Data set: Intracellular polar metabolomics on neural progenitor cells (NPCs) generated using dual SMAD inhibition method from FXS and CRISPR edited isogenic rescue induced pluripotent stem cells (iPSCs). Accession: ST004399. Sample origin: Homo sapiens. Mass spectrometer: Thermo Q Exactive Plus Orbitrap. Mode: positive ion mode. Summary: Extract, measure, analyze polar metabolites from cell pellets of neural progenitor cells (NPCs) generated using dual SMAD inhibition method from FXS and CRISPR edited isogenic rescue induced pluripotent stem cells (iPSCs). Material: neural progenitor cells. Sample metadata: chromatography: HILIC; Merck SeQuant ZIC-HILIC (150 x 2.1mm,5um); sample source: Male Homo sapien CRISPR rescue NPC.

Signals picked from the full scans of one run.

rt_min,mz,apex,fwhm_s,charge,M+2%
2.38,796.811,3.9e5,10,3,-
2.38,767.794,3.8e5,16,-,-
2.38,680.417,3.6e5,9,3,-
2.38,622.364,3.3e5,7,-,-
2.38,753.119,2.9e5,13,-,-
2.38,723.769,2.6e5,11,-,-
2.40,739.118,7.1e5,11,-,-
2.40,534.312,5.5e5,6,-,-
2.40,578.338,4.7e5,6,-,-
2.40,268.089,3.8e5,188,-,-
2.40,695.761,3.2e5,9,-,-
2.40,592.352,2.9e5,16,-,-
2.40,613.357,2.8e5,6,-,-
2.40,142.086,2.7e5,17,-,-
2.40,657.383,2.6e5,7,-,-
2.43,192.159,8.2e5,7,-,-
2.43,446.259,7.3e5,7,-,-
2.43,490.285,6.5e5,7,-,-
2.43,460.274,5.5e5,13,-,-
2.43,416.248,5.0e5,17,-,-
2.43,402.233,5.0e5,7,-,-
2.43,504.301,4.3e5,7,-,-
2.43,548.326,2.7e5,16,-,-
2.43,726.898,2.6e5,16,2,-
2.43,819.472,2.0e5,6,-,-
2.43,126.091,1.7e5,16,-,-
2.45,368.229,2.9e5,10,-,-
2.47,302.305,4.3e5,14,-,-
2.47,358.207,3.2e5,14,-,-
2.47,809.585,1.5e5,21,-,-
2.50,174.149,2.2e5,13,-,-
2.50,787.666,1.5e5,16,-,-
2.52,520.508,6.8e5,13,1,-
2.52,190.107,4.2e5,194,-,-
2.52,80.050,4.1e5,10,-,-
2.52,247.166,4.1e5,26,-,-
2.52,186.058,2.6e5,26,-,-
2.52,219.105,2.0e5,85,-,-
2.52,137.071,1.9e5,10,-,-
2.52,206.102,1.9e5,50,-,-
2.52,248.077,1.7e5,188,-,-
2.52,198.076,1.6e5,27,-,-
2.52,154.134,1.2e5,11,-,-
2.54,548.539,2.7e5,13,-,-
2.54,630.617,2.5e5,31,-,-
2.54,249.144,2.4e5,150,-,-
2.54,673.340,1.5e5,21,-,-
2.54,724.438,1.2e5,9,-,-
2.54,105.074,1.1e5,9,-,-
2.54,759.636,1.0e5,16,-,-
2.57,95.061,8.2e5,111,-,-
2.57,214.107,1.0e5,14,-,-
2.59,204.069,1.3e5,27,-,-
2.59,241.118,9.9e4,10,-,-
2.59,122.060,8.9e4,17,-,-
2.61,181.026,3.9e5,11,-,-
2.61,161.165,1.7e5,94,-,-
2.61,177.095,1.6e5,113,-,-
2.61,127.032,1.4e5,51,-,-
2.61,151.061,1.3e5,31,-,-
2.61,227.175,1.3e5,19,-,-
2.64,332.349,5.0e5,19,-,-
2.64,74.409,9.7e4,24,-,-
2.64,112.039,9.0e4,13,-,-
2.66,190.053,1.9e5,19,-,-
2.69,268.119,4.0e5,182,-,-
2.69,332.269,1.5e5,7,-,-
2.69,119.085,1.1e5,9,-,-
2.69,279.093,9.7e4,10,-,-
2.69,332.286,9.1e4,11,-,-
2.71,330.316,1.8e5,17,-,-
2.73,400.243,1.2e5,6,-,-
2.73,178.133,1.2e5,14,-,-
2.73,207.017,1.1e5,33,-,-
2.76,91.054,8.2e5,28,-,-
2.76,372.222,4.5e5,26,-,-
2.76,138.091,3.6e5,13,-,-
2.76,83.082,3.1e5,20,-,-
2.76,240.268,2.7e5,20,-,-
2.76,386.238,2.4e5,63,-,-
2.76,188.092,2.4e5,180,-,-
2.76,192.138,2.1e5,26,-,-
2.76,629.314,2.0e5,60,-,-
2.76,175.086,1.4e5,26,-,-
2.76,182.129,1.1e5,11,-,-
2.76,184.097,1.0e5,13,-,-
2.76,173.128,9.5e4,30,-,-
2.76,267.144,8.6e4,11,-,-
2.78,91.052,3.2e5,23,-,-
2.78,389.257,2.2e5,100,-,-
2.78,437.178,2.1e5,57,-,-
2.78,521.336,1.6e5,30,-,-
2.78,208.097,1.3e5,24,-,-
2.78,134.095,1.3e5,31,-,-
2.78,525.231,1.3e5,10,-,-
2.78,242.284,1.2e5,161,-,-
2.78,636.379,1.1e5,27,-,-
2.78,183.076,9.9e4,19,-,-
2.78,417.252,8.8e4,14,-,-
2.78,144.113,8.4e4,14,-,-
2.80,151.096,6.9e5,17,-,-
2.80,572.356,9.9e4,11,-,-
2.80,214.099,7.8e4,16,-,-
2.83,140.070,2.5e5,44,-,-
2.83,220.133,8.3e4,19,-,-
2.85,239.106,2.9e5,27,-,-
2.85,257.113,2.6e5,185,-,-
2.85,281.116,1.5e5,46,-,-
2.85,266.123,1.0e5,19,-,-
2.88,717.366,9.3e4,54,-,-
2.88,257.149,9.1e4,17,-,-
2.90,154.050,1.2e5,24,-,-
2.90,268.127,9.0e4,13,-,-
2.90,147.055,7.0e4,10,-,-
2.92,220.118,1.0e5,17,-,-
2.92,307.310,7.5e4,14,-,-
2.92,170.129,7.3e4,6,-,-
2.95,158.154,2.7e5,77,-,-
2.95,149.023,2.6e5,180,-,-
2.95,296.099,1.4e5,54,-,-
2.95,239.102,1.3e5,9,-,-
2.95,84.509,1.2e5,24,-,-
2.95,170.065,1.1e5,19,-,-
2.95,546.488,1.1e5,66,-,-
2.95,313.175,1.1e5,14,-,-
2.97,298.096,7.4e5,21,1,-
2.97,268.123,1.5e5,36,-,-
2.97,371.227,1.5e5,76,-,-
2.97,216.087,1.2e5,10,-,-
2.97,119.085,1.1e5,17,-,-
2.99,72.081,6.8e5,46,-,-
2.99,481.204,1.5e5,73,-,-
2.99,178.113,1.3e5,37,-,-
2.99,319.115,1.2e5,10,-,-
2.99,174.076,9.0e4,17,-,-
2.99,238.118,7.4e4,23,-,-
3.02,304.318,3.4e5,20,-,-
3.04,585.288,2.5e5,44,-,-
3.04,192.069,1.9e5,24,-,-
3.04,304.276,1.5e5,23,-,-
3.04,76.074,1.4e5,28,-,-
3.04,150.128,1.3e5,41,-,-
3.04,368.229,1.2e5,26,-,-
3.04,302.284,1.1e5,20,-,-
3.04,461.278,9.3e4,11,-,-
3.04,417.252,9.1e4,21,-,-
3.04,542.265,8.6e4,40,-,-
3.04,214.107,8.0e4,14,-,-
3.07,453.209,5.7e5,96,-,-
3.07,212.237,2.2e5,20,-,-
3.07,696.437,1.6e5,10,-,-
3.07,119.061,1.1e5,40,-,-
3.07,171.185,1.0e5,28,-,-
3.07,222.116,7.3e4,7,-,-
3.07,71.335,6.9e4,14,-,-
3.09,497.236,5.1e5,51,1,-
3.09,268.092,3.5e5,107,-,-
3.09,304.285,3.1e5,21,-,-
3.09,268.084,1.5e5,120,-,-
3.09,79.042,1.5e5,47,-,-
3.09,525.230,1.2e5,37,-,-
3.09,136.067,1.2e5,13,-,-
3.09,407.167,1.2e5,74,-,-
3.09,208.154,1.1e5,24,-,-
3.09,705.587,8.4e4,7,-,-
3.09,370.207,7.4e4,10,-,-
3.09,300.325,7.3e4,10,-,-
3.11,318.279,1.7e5,23,-,-
3.11,355.063,1.3e5,10,-,-
3.11,335.130,1.1e5,71,-,-
3.11,282.119,9.4e4,20,-,-
3.14,393.209,8.7e4,14,-,-
3.14,131.082,7.7e4,11,-,-
3.16,144.982,6.4e5,48,-,-
3.16,123.085,4.8e5,178,-,-
3.16,251.102,8.1e4,13,-,-
3.16,186.221,7.6e4,11,-,-
3.16,368.425,7.4e4,13,-,-
3.18,311.170,1.0e5,24,-,-
3.18,219.123,9.0e4,27,-,-
3.21,393.152,2.1e5,71,-,-
3.21,124.039,2.0e5,46,-,-
3.21,368.352,1.9e5,27,-,-
3.21,127.039,1.3e5,23,-,-
3.21,124.052,1.2e5,19,-,-
3.21,154.053,1.1e5,78,-,-
3.23,72.081,6.9e5,9,-,-
3.23,348.326,3.6e5,27,-,-
3.23,297.154,1.6e5,27,-,-
3.23,182.085,1.4e5,88,-,-
3.23,190.050,8.6e4,17,-,-
3.23,319.136,7.7e4,17,-,-
3.23,184.108,6.9e4,13,-,-
3.23,83.050,6.7e4,20,-,-
3.26,119.090,6.8e5,56,1,-
3.26,298.186,2.3e5,118,-,-
3.26,127.050,7.6e4,7,-,-
3.26,341.180,6.7e4,9,-,-
3.26,118.065,6.7e4,9,-,-
3.28,167.093,5.7e5,19,-,-
